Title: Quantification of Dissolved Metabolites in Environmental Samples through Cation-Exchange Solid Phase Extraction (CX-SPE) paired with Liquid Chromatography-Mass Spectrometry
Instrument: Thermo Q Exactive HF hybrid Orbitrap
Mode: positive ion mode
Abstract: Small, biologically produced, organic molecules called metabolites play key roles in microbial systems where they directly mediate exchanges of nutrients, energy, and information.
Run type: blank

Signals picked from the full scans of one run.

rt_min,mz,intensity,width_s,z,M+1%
6.64,247.166,2.2e4,25,-,-
6.64,178.108,2.1e4,10,-,-
6.64,138.055,1.9e4,39,-,-
6.65,144.081,2.8e4,18,-,-
6.65,140.054,2.0e4,16,-,-
6.65,452.322,2.0e4,16,-,-
6.65,134.097,1.7e4,6,-,-
6.65,286.202,1.7e4,8,-,-
6.67,126.078,3.5e4,15,-,-
6.67,189.095,3.2e4,16,-,-
6.67,155.082,2.7e4,129,-,-
6.67,294.134,2.0e4,30,-,-
6.67,140.071,2.0e4,53,-,-
6.67,132.056,1.8e4,13,-,-
6.69,170.081,3.6e4,22,-,-
6.69,143.118,2.6e4,64,-,-
6.69,198.113,2.1e4,35,-,-
6.69,370.234,1.8e4,6,-,-
6.69,167.045,1.7e4,8,-,-
6.69,436.343,1.5e4,8,-,-
6.70,261.121,2.9e4,89,-,-
6.70,173.071,1.9e4,28,-,-
6.72,150.113,3.1e4,62,-,-
6.72,126.086,2.8e4,134,-,-
6.72,139.098,2.5e4,6,-,-
6.72,371.229,2.4e4,15,-,-
6.72,100.087,2.0e4,16,-,-
6.72,156.139,2.0e4,10,-,-
6.72,202.108,1.9e4,16,-,-
6.72,164.093,1.9e4,8,-,-
6.72,209.013,1.5e4,7,-,-
6.73,420.121,1.1e5,145,-,-
6.73,370.075,2.4e4,18,-,-
6.73,392.192,1.9e4,16,-,-
6.73,115.123,1.6e4,8,-,-
6.73,182.118,1.6e4,8,-,-
6.75,424.187,9.9e4,232,-,-
6.75,286.249,4.0e4,127,-,-
6.75,126.055,3.5e4,22,-,-
6.75,246.145,3.0e4,16,-,-
6.75,242.125,2.1e4,11,-,-
6.75,512.504,2.1e4,22,-,-
6.75,240.233,1.6e4,10,-,-
6.76,216.124,2.2e4,27,-,-
6.78,163.050,5.8e4,27,-,-
6.78,261.160,2.4e4,51,-,-
6.78,170.129,2.2e4,22,-,-
6.78,105.034,1.9e4,47,-,-
6.78,167.082,1.8e4,17,-,-
6.78,172.097,1.6e4,8,-,-
6.80,199.181,1.1e5,44,-,-
6.80,425.178,5.9e4,51,-,-
6.80,458.072,2.7e4,15,-,-
6.80,224.100,2.6e4,48,-,-
6.80,366.211,2.5e4,111,-,-
6.80,135.067,2.2e4,37,-,-
6.81,451.117,2.5e4,20,-,-
6.81,113.084,2.3e4,49,-,-
6.81,290.073,2.2e4,10,-,-
6.81,453.190,2.2e4,20,-,-
6.81,140.107,2.1e4,58,-,-
6.81,226.054,1.9e4,9,-,-
6.81,493.327,1.6e4,9,-,-
6.83,556.661,4.6e4,22,2,72
6.83,226.211,3.0e4,67,-,-
6.83,674.108,2.6e4,8,-,-
6.83,154.086,2.5e4,41,-,-
6.83,288.144,2.2e4,36,-,-
6.83,243.134,2.1e4,9,-,-
6.83,446.990,2.0e4,6,-,-
6.84,562.613,3.0e4,9,-,-
6.84,680.060,2.8e4,9,-,-
6.84,680.481,2.3e4,30,-,-
6.84,659.288,1.9e4,10,-,-
6.84,163.123,1.9e4,7,-,-
6.84,224.092,1.8e4,12,-,-
6.84,315.218,1.7e4,22,-,-
6.86,245.113,2.9e4,59,-,-
6.86,190.098,1.7e4,12,-,-
6.86,178.108,1.5e4,9,-,-
6.87,422.185,9.6e4,72,-,-
6.87,139.098,2.5e4,11,-,-
6.87,95.050,2.3e4,23,-,-
6.87,646.175,2.1e4,14,-,-
6.87,879.245,1.9e4,8,-,-
6.87,317.171,1.9e4,20,-,-
6.87,539.227,1.8e4,7,-,-
6.87,397.398,1.7e4,8,-,-
6.89,668.157,1.0e5,16,1,31
6.89,137.046,6.4e4,17,-,-
6.89,298.176,3.0e4,73,-,-
6.89,195.088,3.0e4,61,-,-
6.89,668.658,2.6e4,7,2,120
6.89,258.243,2.1e4,7,-,-
6.89,211.867,1.9e4,5,-,-
6.89,261.955,1.8e4,7,-,-
6.89,108.056,1.6e4,11,-,-
6.92,86.097,3.2e4,28,-,-
6.92,158.097,1.8e4,15,-,-
6.92,119.090,1.5e4,6,-,-
6.92,156.139,1.5e4,10,-,-
6.94,162.113,5.3e4,22,-,-
6.94,126.077,4.3e4,8,-,-
6.94,195.113,3.2e4,134,-,-
6.94,168.029,3.2e4,12,-,-
6.94,540.535,2.4e4,26,-,-
6.94,187.122,1.5e4,8,-,-
6.94,182.081,1.5e4,5,-,-
6.95,184.170,2.0e4,12,-,-
6.97,163.087,2.2e4,25,-,-
6.97,151.033,1.7e4,16,-,-
6.98,564.259,2.5e4,27,-,-
6.98,182.118,1.8e4,11,-,-
6.98,177.113,1.6e4,8,-,-
7.00,132.102,9.8e4,24,-,-
7.00,194.129,1.9e4,25,-,-
7.00,352.047,1.8e4,6,-,-
7.01,96.058,3.0e4,133,-,-
7.01,61.068,2.2e4,39,-,-
7.01,198.186,2.0e4,21,-,-
7.01,82.053,1.7e4,6,-,-
7.01,170.093,1.7e4,7,-,-
7.01,475.297,1.7e4,18,-,-
7.01,170.165,1.6e4,9,-,-
7.01,341.104,1.6e4,9,-,-
7.03,126.077,3.7e4,7,-,-
7.03,167.118,2.4e4,24,-,-
7.03,354.337,2.3e4,7,-,-
7.03,466.991,2.1e4,32,-,-
7.03,246.145,1.9e4,6,-,-
7.03,147.055,1.8e4,12,-,-
7.03,477.226,1.7e4,8,-,-
7.04,105.045,1.1e5,16,-,-
7.04,235.108,1.9e4,20,-,-
7.04,196.097,1.8e4,9,-,-
7.04,431.287,1.8e4,16,-,-
7.04,202.108,1.7e4,8,-,-
7.04,185.129,1.5e4,17,-,-
7.04,523.232,1.5e4,13,-,-
7.06,144.102,5.2e4,26,-,-
7.06,340.619,2.4e4,8,-,-
7.06,256.264,1.7e4,7,-,-
7.06,171.085,1.5e4,6,-,-
7.08,178.987,2.3e4,47,-,-
7.08,234.185,1.9e4,7,-,-
7.09,257.152,6.5e4,17,-,-
7.09,368.601,2.3e4,9,-,-
7.09,220.133,2.3e4,29,-,-
7.09,247.166,2.2e4,17,-,-
7.09,373.234,1.9e4,8,-,-
7.09,284.197,1.8e4,8,-,-
7.09,161.096,1.7e4,6,-,-
7.09,115.123,1.7e4,8,-,-
7.11,505.222,5.8e4,75,-,-
7.11,153.066,2.6e4,48,-,-
7.11,225.123,2.4e4,39,-,-
7.11,335.159,1.9e4,13,-,-
7.11,174.113,1.5e4,15,-,-
7.12,149.060,1.9e4,7,-,-
7.12,180.109,1.9e4,6,-,-
7.12,102.055,1.7e4,17,-,-
7.14,207.124,1.6e4,23,-,-
7.15,430.021,1.9e4,17,-,-
7.17,152.071,3.2e4,76,-,-
7.17,244.177,1.5e4,7,-,-
7.18,105.045,9.3e4,7,-,-
7.18,91.042,1.8e4,20,-,-
7.18,308.197,1.6e4,13,-,-
7.22,233.915,2.2e4,53,-,-
7.22,73.066,2.1e4,31,-,-
7.22,244.264,1.6e4,4,-,-
7.23,452.322,1.8e4,8,-,-
7.23,167.045,1.6e4,19,-,-
7.25,87.092,1.1e5,4,-,-
7.25,76.076,7.0e4,17,-,-
7.25,113.108,6.9e4,23,-,-
7.25,338.161,3.0e4,18,-,-
7.25,561.082,2.2e4,12,-,-
7.25,166.050,1.9e4,17,-,-
7.26,126.078,4.0e4,65,-,-
7.26,108.056,2.7e4,24,-,-
7.28,105.034,2.5e4,15,-,-
7.28,319.055,2.1e4,15,-,-
7.28,659.288,1.8e4,22,-,-
7.29,181.034,3.4e4,41,-,-
7.29,369.101,2.2e4,11,-,-
7.29,126.055,1.8e4,7,-,-
7.31,119.090,1.8e4,15,-,-
7.31,429.279,1.8e4,15,-,-
7.31,184.170,1.8e4,13,-,-
7.31,208.170,1.8e4,7,-,-
7.31,161.092,1.6e4,7,-,-
7.31,146.118,1.6e4,6,-,-
7.33,105.045,1.0e5,8,-,-
7.33,551.211,2.8e4,8,-,-
7.33,245.113,2.2e4,11,-,-
7.33,149.060,1.7e4,8,-,-
7.33,245.150,1.5e4,8,-,-
7.34,229.155,5.9e4,12,-,-
7.34,313.996,2.5e4,14,-,-
